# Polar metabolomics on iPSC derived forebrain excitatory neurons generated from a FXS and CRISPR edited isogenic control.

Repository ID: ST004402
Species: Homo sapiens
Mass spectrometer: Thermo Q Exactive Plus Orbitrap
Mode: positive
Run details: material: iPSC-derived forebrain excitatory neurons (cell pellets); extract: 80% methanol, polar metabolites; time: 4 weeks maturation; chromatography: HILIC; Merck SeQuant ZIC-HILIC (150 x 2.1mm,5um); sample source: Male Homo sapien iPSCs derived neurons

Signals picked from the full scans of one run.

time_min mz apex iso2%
8.93 222.029 5.3e5 -
8.96 206.055 6.5e6 -
8.98 184.065 3.3e6 -
8.98 184.059 7.0e5 -
9.00 144.066 1.1e6 -
9.03 184.073 4.6e8 1
9.03 162.076 2.1e6 -
9.03 125.000 2.0e6 -
9.03 185.071 1.6e6 -
9.03 98.985 7.2e5 -
9.05 367.139 4.3e7 2
9.05 86.097 3.4e6 -
9.05 134.045 1.9e6 -
9.05 427.106 1.8e6 -
9.05 550.205 1.6e6 -
9.07 118.086 1.0e7 -
9.07 184.080 2.4e6 -
9.07 389.121 2.1e6 -
9.07 395.161 1.9e6 -
9.07 184.049 7.3e5 -
9.07 184.099 6.0e5 -
9.12 578.227 5.9e5 -
9.19 86.097 4.4e6 -
9.24 104.107 1.3e7 -
9.24 489.114 1.1e6 5
9.24 130.159 7.2e5 -
9.27 136.062 7.7e5 -
9.27 123.041 6.3e5 -
9.29 74.097 5.4e6 -
9.29 212.043 3.0e6 2
9.31 90.092 6.1e5 -
9.34 114.066 4.4e6 -
9.34 132.077 5.6e5 -
9.39 74.097 5.4e6 -
9.39 123.041 6.9e5 -
9.41 90.092 6.2e5 -
9.41 139.018 5.3e5 -
9.44 104.107 1.3e7 -
9.44 234.077 1.8e6 5
9.44 130.159 6.6e5 -
9.44 72.081 5.2e5 -
9.44 365.105 5.0e5 -
9.46 250.051 8.1e5 7
9.53 74.097 5.8e6 -
9.53 88.076 2.8e6 -
9.53 95.061 4.8e5 -
9.56 156.077 1.2e7 1
9.58 110.072 4.0e6 -
9.58 164.008 8.6e5 -
9.61 283.045 1.7e6 2
9.61 305.027 4.8e5 -
9.63 104.107 1.7e7 -
9.63 119.090 5.1e5 -
9.68 142.026 7.7e6 1
9.77 131.118 9.3e5 -
9.77 130.159 7.6e5 -
9.87 132.102 6.4e5 -
9.89 74.097 5.8e6 -
9.89 416.860 5.5e5 -
9.92 282.082 5.5e5 -
9.94 131.118 1.6e6 -
9.94 114.092 9.1e5 -
10.01 104.107 2.6e7 -
10.06 114.092 6.7e5 -
10.09 90.092 8.0e5 -
10.11 104.107 3.5e7 -
10.11 74.097 6.1e6 -
10.11 508.003 1.1e6 4
10.21 398.068 8.4e5 7
10.23 366.096 5.3e6 4
10.26 86.097 5.3e5 -
10.40 136.062 2.5e6 -
10.40 123.055 5.5e5 -
10.43 74.097 6.7e6 -
10.43 265.112 2.5e6 4
10.45 305.098 8.1e6 2
10.45 148.060 4.8e6 1
10.45 350.155 3.4e6 2
10.45 88.076 2.8e6 -
10.45 327.080 2.2e6 2
10.45 122.071 1.0e6 -
10.45 130.050 9.0e5 -
10.45 84.045 5.9e5 -
10.47 111.092 4.9e5 -
10.57 110.072 8.0e5 -
10.57 134.118 5.8e5 -
10.67 134.118 6.5e5 -
10.77 324.092 8.6e5 -
10.82 123.055 4.9e5 -
10.89 123.040 5.1e5 -
10.94 104.107 6.5e6 -
10.94 111.092 5.6e5 -
10.96 613.159 1.9e6 9
10.99 110.072 7.2e5 -
11.01 88.076 3.1e6 -
11.04 74.097 7.9e6 -
11.04 113.108 8.6e5 -
11.06 178.123 9.9e5 -
11.08 123.055 5.1e5 -
11.13 74.097 7.7e6 -
11.16 74.097 7.2e6 -
11.28 118.086 1.0e7 -
11.28 156.077 1.4e6 -
11.30 110.072 5.4e5 -
11.38 118.086 1.0e7 -
11.38 178.123 1.0e6 -
11.40 74.097 8.6e6 -
11.40 88.076 3.0e6 -
11.40 123.041 5.5e5 -
11.47 123.055 5.1e5 -
11.50 110.072 5.9e5 -
11.52 139.123 8.5e5 -
11.60 113.108 9.7e5 -
11.69 123.041 5.3e5 -
11.72 74.097 1.0e7 -
11.76 110.072 5.9e5 -
11.79 123.055 5.2e5 -
11.84 123.041 6.1e5 -
11.86 74.097 9.2e6 -
11.96 74.097 1.0e7 -
11.96 113.108 1.0e6 -
11.96 139.123 9.4e5 -
12.03 110.072 4.8e5 -
12.10 123.055 5.5e5 -
12.13 113.108 1.0e6 -
12.13 144.982 7.4e5 -
12.18 139.123 1.0e6 -
12.20 178.123 1.1e6 -
12.20 123.040 5.9e5 -
12.22 123.055 5.7e5 -
12.22 114.092 4.8e5 -
12.25 88.076 3.2e6 -
12.32 88.076 3.3e6 -
12.32 113.108 1.1e6 -
12.32 139.123 1.1e6 -
12.44 74.097 1.1e7 -
12.52 136.062 7.6e5 -
12.52 123.041 6.6e5 -
12.56 118.086 1.0e7 -
12.56 113.108 1.2e6 -
12.56 123.055 5.5e5 -
12.59 74.097 1.1e7 -
12.68 74.097 1.2e7 -
12.73 147.113 4.1e6 -
12.73 322.077 3.5e6 2
12.73 130.086 3.0e6 -
12.73 344.058 2.2e6 2
12.73 84.081 1.5e6 -
12.73 246.181 1.3e6 -
12.73 367.134 9.2e5 -
12.73 304.066 5.0e5 -
12.81 74.097 1.2e7 -
12.81 137.071 2.9e6 -
12.88 123.055 5.8e5 -
12.88 123.041 5.8e5 -
12.93 114.092 4.8e5 -
12.95 123.040 6.4e5 -
13.00 144.982 1.8e6 -
13.00 146.980 8.8e5 -
13.10 88.076 3.2e6 -
13.17 139.123 1.2e6 -
13.19 88.076 3.3e6 -
13.19 146.980 9.5e5 -
13.22 144.982 1.9e6 -
13.22 123.040 6.6e5 -
13.24 175.119 2.1e7 -
13.31 136.062 6.9e5 -
13.31 114.092 5.1e5 -
13.34 72.081 5.6e5 -
13.36 139.123 1.2e6 -
13.36 123.040 7.2e5 -
13.41 123.055 6.1e5 -
13.46 74.097 1.2e7 -
13.51 74.097 1.3e7 -
13.53 118.086 9.5e6 -
13.53 88.076 3.4e6 -
13.53 139.123 1.2e6 -
13.53 113.108 1.1e6 -
13.55 146.980 8.5e5 -
13.55 123.041 6.7e5 -
13.55 112.087 5.3e5 -
13.63 114.092 5.0e5 -
13.65 136.062 6.8e5 -
13.82 74.097 1.4e7 -
13.85 88.076 3.4e6 -
13.85 113.108 1.1e6 -
13.87 123.055 6.0e5 -
13.97 74.097 1.4e7 -
14.09 123.041 7.1e5 -
14.09 114.092 5.3e5 -
14.11 123.055 6.1e5 -
14.14 136.062 7.6e5 -
14.16 74.097 1.4e7 -
14.16 88.076 3.5e6 -
14.35 114.092 5.4e5 -
14.40 136.062 7.3e5 -
14.50 123.055 6.2e5 -
14.55 74.097 1.4e7 -
14.55 88.076 3.5e6 -
14.55 130.159 1.1e6 -
14.57 139.123 1.2e6 -
14.57 139.018 4.9e5 -
14.62 72.081 7.2e5 -
14.81 123.041 7.3e5 -
14.89 74.097 1.4e7 -
14.91 113.108 1.0e6 -
14.93 139.123 1.1e6 -
14.98 90.092 7.7e5 -
15.01 100.112 4.8e5 -
15.03 88.076 3.4e6 -
15.10 113.108 1.6e6 -
15.10 114.092 6.3e5 -
15.13 139.123 1.7e6 -
15.20 136.062 6.8e5 -
15.22 74.097 1.5e7 -
15.22 114.092 5.6e5 -
15.25 88.076 3.5e6 -
15.32 123.041 6.7e5 -
15.37 74.097 1.5e7 -
15.44 74.097 1.5e7 -
15.44 136.062 6.7e5 -
15.44 114.092 5.2e5 -
15.61 72.081 1.0e6 -
15.66 74.097 1.5e7 -
15.66 113.108 1.0e6 -
15.76 123.055 6.5e5 -
15.81 88.076 3.6e6 -
15.83 139.123 1.1e6 -
15.83 113.108 1.0e6 -
15.83 123.055 7.0e5 -
15.88 74.097 1.5e7 -
15.88 72.081 1.1e6 -
15.88 123.041 7.4e5 -
15.95 114.092 5.6e5 -
15.98 136.062 6.9e5 -
16.00 75.100 7.6e5 -
16.07 136.062 6.1e5 -
16.10 74.097 1.5e7 -
16.14 123.041 7.8e5 -
16.24 74.097 1.5e7 -
16.24 123.041 6.7e5 -
16.29 104.107 4.8e5 -
16.34 72.081 1.4e6 -
